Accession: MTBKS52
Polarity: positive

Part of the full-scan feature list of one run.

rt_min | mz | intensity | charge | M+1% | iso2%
5.55 | 141.960 | 3.7e1 | - | - | -
5.55 | 653.148 | 2.1e1 | - | - | -
5.56 | 592.157 | 6.1e1 | - | - | -
5.56 | 715.131 | 5.9e1 | - | - | -
5.56 | 497.099 | 1.6e1 | - | - | -
5.57 | 317.236 | 5.9e1 | - | - | -
5.59 | 743.182 | 2.2e1 | - | - | -
5.62 | 128.957 | 4.9e1 | - | - | -
5.62 | 112.021 | 2.2e1 | - | - | -
5.63 | 102.021 | 1.6e1 | - | - | -
5.64 | 660.143 | 6.8e1 | - | - | -
5.64 | 102.016 | 1.6e1 | - | - | -
5.65 | 563.248 | 7.2e1 | - | - | -
5.65 | 519.224 | 4.5e1 | - | - | -
5.65 | 111.991 | 2.5e1 | - | - | -
5.67 | 158.001 | 3.1e1 | - | - | -
5.67 | 771.187 | 8.2e1 | - | - | -
5.68 | 589.117 | 2.6e1 | - | - | -
5.69 | 659.121 | 5.1e1 | - | - | -
5.70 | 741.151 | 6.8e1 | - | - | -
5.71 | 739.126 | 2.6e1 | - | - | -
5.72 | 515.214 | 3.6e1 | - | - | -
5.72 | 112.019 | 2.7e1 | - | - | -
5.73 | 772.160 | 4.8e1 | - | - | -
5.73 | 130.012 | 2.3e1 | - | - | -
5.77 | 213.147 | 8.7e1 | - | - | -
5.77 | 331.068 | 7.0e1 | - | - | -
5.77 | 330.052 | 2.7e1 | - | - | -
5.78 | 112.020 | 2.4e1 | - | - | -
5.79 | 666.155 | 3.2e1 | - | - | -
5.79 | 186.955 | 2.7e1 | - | - | -
5.80 | 580.104 | 9.0e1 | - | - | -
5.80 | 271.184 | 5.7e1 | - | - | -
5.81 | 635.248 | 3.0e1 | - | - | -
5.81 | 110.023 | 1.7e1 | - | - | -
5.82 | 1316.911 | 1.6e1 | - | - | -
5.83 | 754.196 | 7.4e1 | - | - | -
5.83 | 760.154 | 2.5e1 | - | - | -
5.84 | 141.964 | 4.5e1 | - | - | -
5.85 | 141.960 | 3.9e1 | - | - | -
5.85 | 1295.740 | 1.8e1 | - | - | -
5.89 | 121.030 | 4.2e1 | - | - | -
5.89 | 329.967 | 8.1e1 | - | - | -
5.89 | 775.160 | 3.7e1 | - | - | -
5.90 | 139.041 | 8.8e1 | - | - | -
5.90 | 831.158 | 4.8e1 | - | - | -
5.92 | 169.978 | 1.5e1 | - | - | -
5.93 | 719.551 | 1.5e1 | - | - | -
5.94 | 115.967 | 2.0e1 | - | - | -
5.94 | 110.022 | 1.6e1 | - | - | -
5.95 | 367.086 | 6.1e1 | - | - | -
5.95 | 1428.849 | 2.4e1 | - | - | -
5.96 | 589.159 | 4.6e1 | - | - | -
5.96 | 130.007 | 1.7e1 | - | - | -
5.97 | 158.003 | 3.6e1 | - | - | -
5.97 | 741.142 | 1.5e1 | - | - | -
5.98 | 685.132 | 1.6e1 | - | - | -
6.01 | 112.022 | 2.9e1 | - | - | -
6.03 | 469.078 | 8.1e1 | - | - | -
6.03 | 719.171 | 2.3e1 | - | - | -
6.04 | 186.954 | 3.5e1 | - | - | -
6.04 | 719.152 | 2.2e1 | - | - | -
6.04 | 653.103 | 1.8e1 | - | - | -
6.05 | 631.118 | 8.0e1 | - | - | -
6.05 | 353.067 | 6.3e1 | - | - | -
6.06 | 775.153 | 6.6e1 | 1 | 44 | -
6.09 | 527.120 | 3.8e1 | - | - | -
6.09 | 589.140 | 2.3e1 | - | - | -
6.10 | 509.122 | 2.2e1 | - | - | -
6.10 | 590.148 | 2.0e1 | - | - | -
6.11 | 671.149 | 7.0e1 | 1 | 42 | -
6.11 | 833.186 | 3.9e1 | - | - | -
6.11 | 793.189 | 1.6e1 | - | - | -
6.11 | 317.082 | 1.5e1 | - | - | -
6.11 | 629.092 | 8.3e1 | - | - | -
6.11 | 128.955 | 4.9e1 | - | - | -
6.11 | 100.513 | 1.5e1 | - | - | -
6.12 | 691.172 | 3.7e1 | - | - | -
6.13 | 111.989 | 1.8e1 | - | - | -
6.13 | 115.971 | 1.7e1 | - | - | -
6.16 | 112.019 | 2.6e1 | - | - | -
6.17 | 186.959 | 3.2e1 | - | - | -
6.17 | 154.989 | 1.7e1 | - | - | -
6.18 | 112.022 | 2.5e1 | - | - | -
6.19 | 493.112 | 1.8e1 | - | - | -
6.20 | 141.964 | 3.3e1 | - | - | -
6.22 | 824.274 | 3.5e1 | - | - | -
6.24 | 643.117 | 3.0e1 | - | - | -
6.24 | 115.972 | 1.5e1 | - | - | -
6.26 | 128.953 | 4.8e1 | - | - | -
6.27 | 186.957 | 3.6e1 | - | - | -
6.27 | 112.019 | 3.0e1 | - | - | -
6.27 | 711.135 | 2.0e1 | - | - | -
6.28 | 599.142 | 2.7e1 | - | - | -
6.29 | 509.113 | 5.3e1 | - | - | -
6.29 | 331.073 | 4.1e1 | - | - | -
6.31 | 806.268 | 5.3e1 | - | - | -
6.31 | 422.250 | 4.1e1 | - | - | -
6.31 | 415.145 | 3.0e1 | - | - | -
6.32 | 683.319 | 3.7e1 | - | - | -
